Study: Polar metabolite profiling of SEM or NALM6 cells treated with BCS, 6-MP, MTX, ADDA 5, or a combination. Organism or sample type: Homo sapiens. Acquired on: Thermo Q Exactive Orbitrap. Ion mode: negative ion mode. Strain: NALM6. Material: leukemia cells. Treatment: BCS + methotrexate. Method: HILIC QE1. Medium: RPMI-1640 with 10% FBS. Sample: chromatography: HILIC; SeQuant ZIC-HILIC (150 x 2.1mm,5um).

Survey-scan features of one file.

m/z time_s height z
321.985 274 3.3e6 -
394.916 274 1.4e6 -
234.970 274 4.6e6 -
225.997 274 3.7e6 -
306.971 274 3.0e6 -
235.978 274 3.0e6 -
139.023 274 2.6e6 -
322.980 274 2.4e6 -
247.978 274 2.4e6 -
220.974 274 2.4e6 -
302.015 274 1.1e6 -
122.025 276 1.7e6 -
137.105 276 1.3e6 -
215.978 276 1.2e6 -
167.989 277 2.6e6 -
135.030 277 2.1e6 -
185.987 277 1.8e6 -
227.985 277 1.3e6 -
348.973 277 1.1e6 -
349.980 277 1.0e6 -
136.041 277 9.6e5 -
255.234 277 4.9e5 -
304.988 277 3.2e5 -
395.016 279 1.4e6 -
306.962 279 1.1e6 -
321.985 279 2.9e6 -
245.972 281 4.9e6 -
256.974 281 3.3e6 -
262.989 281 2.9e6 -
278.984 282 4.4e6 -
410.960 282 3.6e6 -
154.996 282 3.5e6 -
120.999 282 2.6e6 -
258.999 282 2.2e6 -
226.010 282 1.8e6 -
364.991 282 1.7e6 -
241.975 282 1.7e6 -
246.970 282 1.3e6 -
243.991 282 1.3e6 -
380.987 282 1.2e6 -
